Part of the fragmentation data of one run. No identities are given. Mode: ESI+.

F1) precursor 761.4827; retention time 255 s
761.4855 = 100, 219.1739 = 63, 744.4525 = 10, 179.1064 = 3, 688.3948 = 2, 632.3374 = 2, 655.2070 = 2, 163.1107 = 1, 220.1749 = 1, 744.5518 = 1, 699.1705 = 1, 203.1439 = 1, 618.4385 = 1

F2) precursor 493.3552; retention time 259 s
493.3507 = 100, 102.1289 = 52, 327.2538 = 17, 103.1318 = 14, 433.2567 = 12, 476.2962 = 11, 419.2406 = 9, 451.2783 = 8, 364.1704 = 8, 88.1040 = 4, 363.1593 = 4, 349.2439 = 3, 391.2803 = 3, 383.3254 = 2, 374.9384 = 2, 299.2243 = 2, 476.3259 = 2, 251.0499 = 2, 433.2790 = 2, 420.2303 = 2, 420.2467 = 2, 103.0883 = 2, 408.2513 = 2, 491.7437 = 1, 60.0802 = 1, 180.9792 = 1, 349.2254 = 1, 308.1075 = 1

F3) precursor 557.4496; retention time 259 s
557.4571 = 100, 413.2663 = 42, 59.0613 = 26, 452.4020 = 17, 539.3573 = 15, 59.0717 = 4, 133.0857 = 4, 436.9384 = 3

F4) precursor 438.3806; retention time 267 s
239.1474 = 100, 397.2892 = 75, 421.3501 = 63, 415.3027 = 51, 173.0401 = 27, 133.0890 = 22, 285.1686 = 20, 89.0615 = 19, 378.3058 = 15, 397.3099 = 12, 155.0354 = 8, 88.1146 = 7, 100.1165 = 7, 256.9672 = 6, 133.1077 = 5, 71.0877 = 3, 151.0234 = 3, 378.2850 = 3, 89.1163 = 2

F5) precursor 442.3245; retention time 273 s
360.3226 = 100, 381.9666 = 23, 407.2581 = 19, 102.1278 = 8, 327.2890 = 6, 117.0921 = 2, 104.9950 = 2

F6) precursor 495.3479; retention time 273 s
436.3080 = 100, 413.2657 = 99, 376.2849 = 45, 495.3501 = 23, 394.2992 = 16, 377.2946 = 11, 439.2167 = 7, 189.0231 = 5, 329.2618 = 5, 104.9913 = 3

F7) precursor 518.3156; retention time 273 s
360.3233 = 100, 518.3134 = 96, 356.2859 = 69, 357.2891 = 61, 328.2608 = 48, 329.2558 = 45, 355.2838 = 33, 327.2475 = 27, 357.2275 = 22, 438.3771 = 19, 180.9759 = 17, 127.1123 = 11, 421.3463 = 7, 181.0790 = 6, 501.3284 = 5, 180.9927 = 5, 128.1139 = 4, 516.7702 = 3, 476.3005 = 3, 385.3156 = 2, 57.0706 = 1

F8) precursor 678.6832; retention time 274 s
340.3488 = 100, 678.6879 = 89, 339.3474 = 78, 338.3410 = 43, 341.3462 = 32, 341.1046 = 10, 341.3642 = 10, 341.0950 = 9, 323.3288 = 8, 321.3137 = 8, 341.0869 = 6, 616.2755 = 3

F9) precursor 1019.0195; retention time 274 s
344.3495 = 100, 681.6842 = 89, 343.3463 = 4, 680.6581 = 4, 343.2898 = 3, 360.3259 = 1, 345.9360 = 1

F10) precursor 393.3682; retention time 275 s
150.0278 = 100, 149.0232 = 94, 151.0276 = 59, 167.0338 = 17, 168.0377 = 16, 169.0391 = 14, 281.1657 = 11, 109.1026 = 10, 280.1635 = 6, 71.0889 = 6, 72.0913 = 4, 57.0724 = 3, 113.1310 = 3, 271.9376 = 3, 109.1191 = 2, 115.1415 = 2, 114.1390 = 2, 358.3061 = 2, 122.0313 = 2, 67.0592 = 2, 151.1483 = 1, 128.9495 = 1, 114.1517 = 1, 107.0854 = 1, 121.0307 = 1, 279.1518 = 1, 152.1268 = 1, 123.0415 = 1

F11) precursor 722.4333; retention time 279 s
722.4302 = 100, 102.1280 = 24, 714.0258 = 2, 705.3857 = 2, 660.2258 = 2, 705.4138 = 1, 60.0794 = 1, 59.0528 = 1, 315.1556 = 1, 705.3699 = 1

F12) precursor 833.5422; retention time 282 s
417.1581 = 100, 833.5381 = 31, 592.2635 = 6, 704.3859 = 5, 648.3273 = 4, 219.1734 = 3, 335.1763 = 3, 361.0976 = 2, 486.2211 = 1, 816.5231 = 1

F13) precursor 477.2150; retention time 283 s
417.1582 = 100, 335.1777 = 60, 361.0974 = 34, 279.1148 = 26, 271.2053 = 21, 305.0320 = 14, 223.0516 = 14, 215.1417 = 9, 243.1726 = 5, 159.0811 = 4, 213.1644 = 4, 147.1172 = 3, 477.2199 = 2, 435.1717 = 2, 205.0428 = 2, 57.0741 = 2, 281.1294 = 1, 418.1635 = 1, 193.0393 = 1, 147.0236 = 1, 225.0681 = 1, 241.0635 = 1, 287.0222 = 1

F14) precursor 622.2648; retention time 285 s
510.1880 = 100, 566.2493 = 75, 509.1842 = 41, 454.1264 = 29, 223.0519 = 20, 453.1224 = 18, 279.1143 = 16, 336.1800 = 16, 565.2448 = 15, 335.1774 = 13, 280.1180 = 12, 272.2084 = 11, 224.0547 = 9, 271.2052 = 9, 434.1575 = 6, 397.0577 = 5, 398.0634 = 5, 433.1555 = 5, 215.1425 = 4, 216.1465 = 4, 620.3178 = 3, 241.0621 = 3, 297.1254 = 2, 213.1647 = 2, 205.0415 = 2, 159.0809 = 2, 298.1284 = 2, 377.0902 = 2

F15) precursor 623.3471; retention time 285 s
511.1908 = 100, 567.2535 = 80, 510.1857 = 58, 455.1268 = 26, 454.1251 = 20, 566.2515 = 20, 223.0522 = 14, 280.1181 = 12, 336.1800 = 12, 279.1138 = 11, 224.0546 = 11, 337.1826 = 10, 335.1760 = 9, 272.2080 = 9, 281.1210 = 9, 509.1837 = 8, 273.2115 = 7, 271.2063 = 6, 435.1574 = 5, 453.1228 = 5, 225.0560 = 5, 434.1543 = 4, 399.0673 = 4, 398.0626 = 4, 215.1420 = 4, 216.1475 = 3, 621.3221 = 3, 298.1287 = 3

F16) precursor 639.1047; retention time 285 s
622.3127 = 100, 621.3091 = 65, 509.1846 = 43, 510.1884 = 32, 566.2505 = 26, 565.2465 = 24, 453.1224 = 14, 223.0518 = 11, 279.1144 = 10, 335.1770 = 10, 454.1266 = 8, 271.2053 = 6, 336.1804 = 5, 280.1185 = 3, 397.0594 = 3, 272.2086 = 3, 215.1422 = 3, 224.0547 = 2, 433.1539 = 2, 297.1246 = 2, 241.0630 = 1, 398.0636 = 1, 620.3129 = 1, 205.0408 = 1, 243.1744 = 1, 241.1939 = 1, 159.0807 = 1

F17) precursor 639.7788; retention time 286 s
622.3115 = 100, 510.1880 = 55, 566.2499 = 47, 509.1846 = 25, 454.1266 = 17, 453.1226 = 10, 223.0520 = 10, 336.1812 = 10, 565.2474 = 8, 279.1148 = 8, 335.1771 = 8, 280.1181 = 7, 272.2090 = 6, 224.0553 = 5, 271.2058 = 5, 621.3091 = 4, 398.0628 = 3, 397.0601 = 3, 215.1429 = 3, 620.3144 = 2, 434.1568 = 2, 216.1463 = 2, 623.9446 = 2, 623.3226 = 2, 241.0626 = 1, 433.1531 = 1, 297.1240 = 1, 298.1288 = 1

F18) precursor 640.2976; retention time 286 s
623.3142 = 100, 511.1906 = 27, 567.2529 = 25, 510.1880 = 18, 622.3133 = 12, 566.2496 = 9, 455.1291 = 7, 454.1261 = 6, 336.1799 = 4, 280.1176 = 4, 223.0517 = 3, 509.1838 = 3, 337.1832 = 3, 279.1147 = 3, 272.2093 = 3, 335.1762 = 3, 224.0547 = 3, 281.1203 = 2, 271.2042 = 2, 453.1225 = 2, 273.2117 = 2, 621.3135 = 1, 225.0580 = 1, 216.1457 = 1, 215.1427 = 1, 398.0626 = 1

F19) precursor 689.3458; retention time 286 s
689.3445 = 100, 69.0461 = 18, 629.3232 = 13, 647.3284 = 9, 628.3244 = 4, 621.3199 = 3, 628.3456 = 2, 646.3259 = 1

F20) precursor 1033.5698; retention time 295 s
1033.5660 = 100, 643.2913 = 66, 413.2652 = 59, 301.1408 = 1

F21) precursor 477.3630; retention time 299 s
417.1494 = 100, 477.3654 = 76, 361.1038 = 62, 417.1670 = 48, 59.0634 = 45, 335.1866 = 25, 305.0336 = 23, 414.9401 = 21, 335.1737 = 18, 460.2965 = 14, 271.2045 = 14, 59.0739 = 8, 279.1144 = 6, 223.0474 = 5

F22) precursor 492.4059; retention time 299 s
102.1291 = 100, 492.4056 = 38, 475.2972 = 17, 363.1747 = 13, 419.2446 = 8, 307.1094 = 6, 475.1932 = 2, 397.0933 = 2, 383.0479 = 2, 251.0551 = 1, 88.1137 = 1, 60.0853 = 1, 475.3394 = 1

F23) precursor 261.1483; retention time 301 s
98.9758 = 100, 158.9968 = 30, 99.9795 = 30, 159.0331 = 29, 159.9974 = 27, 141.0052 = 22, 160.0372 = 20, 140.0034 = 17, 201.0232 = 13, 177.0059 = 12, 178.0080 = 8, 116.9881 = 7, 100.9749 = 6, 200.9717 = 5, 201.0587 = 5, 261.1457 = 4, 56.9690 = 3, 219.0373 = 3, 159.9726 = 3, 200.0304 = 3, 54.9875 = 3, 158.0275 = 3, 54.9949 = 3, 117.9886 = 2, 116.9118 = 2, 201.0747 = 2, 157.0258 = 2, 117.9955 = 1

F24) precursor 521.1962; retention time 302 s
417.1596 = 100, 521.1992 = 61, 361.0962 = 16, 147.0212 = 11, 165.0294 = 5, 229.0020 = 5, 335.1774 = 5, 305.0367 = 4, 147.1184 = 4, 355.2862 = 4, 279.1133 = 4, 400.9927 = 4, 377.2636 = 3, 210.9932 = 3, 223.0527 = 3, 356.9660 = 3, 349.2416 = 2, 159.0202 = 2, 519.5177 = 2, 414.9145 = 2, 57.0729 = 2, 215.0837 = 2, 416.9390 = 2, 215.1381 = 1, 127.1086 = 1, 438.9035 = 1, 418.9411 = 1, 241.0614 = 1

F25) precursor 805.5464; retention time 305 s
788.5121 = 100, 770.5088 = 72, 805.5458 = 69, 414.2698 = 36, 732.4528 = 34, 552.3436 = 24, 415.2705 = 24, 334.1745 = 23, 413.2658 = 23, 352.1886 = 22, 570.3583 = 20, 219.1751 = 10, 788.4737 = 7, 714.4344 = 6, 514.2905 = 5, 714.4606 = 4, 658.3807 = 4, 770.5549 = 3, 496.2818 = 2, 514.3154 = 2, 417.1472 = 2, 414.1317 = 2, 743.4844 = 1

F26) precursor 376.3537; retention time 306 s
376.3548 = 100, 341.3029 = 33, 341.2286 = 24, 267.2678 = 22, 256.9675 = 16, 256.9606 = 13, 215.1303 = 13, 359.3162 = 11, 341.2640 = 11, 335.1250 = 10, 201.1425 = 8, 341.3206 = 8, 274.9799 = 7, 141.0909 = 7, 255.9481 = 5, 98.9728 = 3, 57.0717 = 2

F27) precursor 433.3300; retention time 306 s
433.3277 = 100, 149.0242 = 67, 85.1053 = 20, 344.9270 = 14, 342.3161 = 14, 302.9866 = 13, 416.2352 = 10, 107.0889 = 8, 71.0852 = 6, 220.9985 = 4, 167.0337 = 3, 120.0856 = 3, 71.0902 = 2

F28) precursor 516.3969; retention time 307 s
355.2834 = 100, 327.2521 = 59, 127.1116 = 8, 155.1435 = 4, 57.0723 = 3, 383.3118 = 1

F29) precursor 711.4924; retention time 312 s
59.0628 = 100, 415.2061 = 42, 544.0696 = 36, 295.2231 = 26, 651.1578 = 26, 413.2643 = 21, 321.2357 = 18, 88.1139 = 14, 649.2737 = 13

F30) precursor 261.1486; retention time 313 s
98.9759 = 100, 158.9976 = 53, 160.0024 = 38, 141.0033 = 31, 116.9854 = 23, 99.9804 = 22, 159.0334 = 17, 178.0160 = 13, 177.0034 = 13, 220.0335 = 11, 200.0272 = 11, 140.0034 = 9, 178.0499 = 8, 160.0404 = 7, 220.0607 = 6, 198.9906 = 5, 82.9984 = 5, 178.0057 = 5, 177.0410 = 5, 138.9666 = 4

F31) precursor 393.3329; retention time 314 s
149.0228 = 100, 150.0269 = 93, 151.0288 = 58, 393.3304 = 33, 167.0341 = 16, 168.0377 = 12, 281.1690 = 11, 169.0389 = 8, 71.0869 = 8, 280.1615 = 7, 113.1297 = 4, 244.9398 = 4, 114.1371 = 4, 375.3572 = 4, 113.1369 = 3, 72.0930 = 3, 279.1585 = 3, 57.0718 = 3, 286.9717 = 3, 121.0310 = 2, 325.2817 = 2, 151.8048 = 2, 262.1482 = 1, 262.1599 = 1, 58.0755 = 1, 272.9420 = 1, 71.1049 = 1, 150.8647 = 1

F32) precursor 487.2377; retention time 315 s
417.1552 = 100, 487.2346 = 51, 320.9135 = 18, 229.0060 = 16, 361.0918 = 13, 417.1909 = 8, 380.9079 = 8, 354.9169 = 6, 339.0417 = 6, 305.0242 = 5, 147.1140 = 5, 401.9769 = 4, 401.0408 = 4, 357.0512 = 4, 147.0211 = 2

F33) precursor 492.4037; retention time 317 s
102.1281 = 100, 492.4027 = 35, 475.2969 = 22, 363.1726 = 20, 419.2333 = 17, 307.1103 = 4, 251.0474 = 4, 60.0836 = 3, 325.2105 = 3, 307.0959 = 2, 88.1152 = 2, 475.3299 = 2, 59.0671 = 2, 195.1273 = 1

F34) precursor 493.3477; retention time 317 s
493.3485 = 100, 102.1295 = 45, 103.1315 = 12, 349.2357 = 10, 327.2482 = 9, 364.1687 = 8, 476.2898 = 5, 420.2382 = 5, 475.4170 = 4, 420.2200 = 3, 364.1872 = 3, 363.1671 = 3, 349.2537 = 3, 60.0827 = 2, 59.0586 = 1

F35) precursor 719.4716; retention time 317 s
219.1736 = 100, 702.4506 = 77, 719.4700 = 73, 617.1916 = 17, 646.3794 = 16, 496.2786 = 13, 657.2498 = 11, 702.4868 = 9, 616.1721 = 8, 702.5141 = 3, 219.2022 = 2

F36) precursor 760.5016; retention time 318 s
760.5070 = 100, 700.4816 = 26, 59.0666 = 20, 743.4444 = 20, 281.0448 = 16, 59.0620 = 15, 139.1247 = 6

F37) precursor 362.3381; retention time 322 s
362.3386 = 100, 327.2520 = 61, 201.1473 = 37, 127.1121 = 7, 345.2611 = 4, 57.0726 = 4, 145.1234 = 2, 327.2112 = 2, 173.1168 = 1, 109.1012 = 1, 260.9588 = 1, 229.1792 = 1, 67.0540 = 1, 241.9922 = 1, 240.9832 = 1, 260.0011 = 1

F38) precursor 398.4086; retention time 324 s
59.0627 = 100, 256.9584 = 40, 338.9713 = 40, 398.4138 = 29, 381.3240 = 28, 381.3736 = 28, 88.1112 = 3

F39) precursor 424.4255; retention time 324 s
59.0628 = 100, 424.4265 = 59, 239.1472 = 23, 407.3333 = 17, 407.3086 = 7, 177.1142 = 5, 89.0621 = 4, 133.0834 = 2, 59.0884 = 1

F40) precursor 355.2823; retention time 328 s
355.2852 = 100, 57.0720 = 12, 71.0909 = 9, 272.9428 = 7, 255.1331 = 6, 95.0851 = 5, 155.1419 = 5, 152.0612 = 5, 67.0596 = 4, 338.3333 = 2, 196.9169 = 2

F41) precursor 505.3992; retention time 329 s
470.3713 = 100, 505.3987 = 89, 59.0628 = 82, 117.0323 = 13, 117.0431 = 13, 470.3996 = 9, 118.0450 = 5, 115.0848 = 5, 470.3460 = 3, 344.2493 = 3, 86.0673 = 1

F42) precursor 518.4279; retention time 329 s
357.2911 = 100, 518.4307 = 82, 355.2865 = 49, 356.2856 = 45, 328.2573 = 38, 329.2569 = 37, 327.2557 = 24, 155.1393 = 11, 127.1125 = 10, 357.2227 = 8, 501.3308 = 7, 399.2743 = 6, 355.2581 = 6, 421.3512 = 4, 327.2425 = 4, 59.0619 = 2, 129.1154 = 2, 438.3999 = 2, 57.0715 = 1

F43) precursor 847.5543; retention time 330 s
847.5579 = 100, 552.3441 = 34, 770.5065 = 28, 830.5187 = 20, 219.1742 = 17, 743.4493 = 7, 519.2010 = 4, 630.3251 = 4, 774.4919 = 4, 334.1756 = 4, 468.2089 = 3, 575.2601 = 3, 774.4650 = 3, 718.3967 = 2, 163.1106 = 2, 218.9863 = 2, 606.2848 = 1, 88.1127 = 1, 217.1569 = 1, 798.5125 = 1, 344.1642 = 1, 687.4015 = 1, 205.1594 = 1

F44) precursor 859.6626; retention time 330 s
859.6585 = 100, 413.2658 = 17, 469.3290 = 17, 184.0711 = 8, 856.8935 = 1, 469.3685 = 1, 730.3353 = 1

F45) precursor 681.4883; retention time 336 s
219.1739 = 100, 681.4945 = 69, 664.4668 = 20, 621.3023 = 5, 608.3893 = 3, 59.0624 = 2, 675.8437 = 1, 173.1540 = 1, 675.5090 = 1

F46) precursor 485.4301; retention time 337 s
485.4331 = 100, 59.0626 = 41, 447.3768 = 5, 214.9832 = 2

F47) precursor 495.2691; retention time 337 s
413.2643 = 100, 495.2696 = 37, 413.2820 = 25, 301.1383 = 8, 216.9567 = 7, 374.9401 = 4, 105.0678 = 3, 143.0551 = 1

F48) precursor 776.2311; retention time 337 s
776.2292 = 100, 355.0709 = 48, 371.0977 = 43, 341.0192 = 23, 445.1194 = 21, 503.1112 = 21, 741.1857 = 16, 281.0522 = 16, 429.0860 = 16, 519.1371 = 11, 267.0000 = 9, 297.0803 = 8, 741.2092 = 7, 389.1116 = 6, 207.0338 = 5, 223.0714 = 3, 147.0658 = 2, 223.0567 = 2, 773.7560 = 1, 503.2346 = 1, 221.0849 = 1

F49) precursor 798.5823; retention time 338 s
391.2819 = 100, 149.0225 = 18, 798.5800 = 12, 279.1631 = 11, 167.0327 = 8, 261.1524 = 7, 408.3121 = 5, 113.1332 = 3, 352.3549 = 2, 391.4656 = 1, 390.0204 = 1

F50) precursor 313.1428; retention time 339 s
91.0558 = 100, 149.0232 = 77, 205.0831 = 54, 62.9835 = 5

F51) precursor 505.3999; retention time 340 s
505.3936 = 100, 59.0621 = 45, 470.3742 = 4, 425.3651 = 4, 59.0882 = 4, 408.3333 = 4, 418.9796 = 1, 149.0190 = 1, 127.1113 = 1

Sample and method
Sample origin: Homo sapiens
Study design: Human vitreous was collected during surgery from patients with different eye diseases and profiled for amino acids and lipids. The design compares diagnosis groups: epiretinal membrane, proliferative diabetic retinopathy and retinal detachment. No treatments were applied.
This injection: material: vitreous body; method: positive mode; clinical group: proliferative diabetic retinopathy
Project: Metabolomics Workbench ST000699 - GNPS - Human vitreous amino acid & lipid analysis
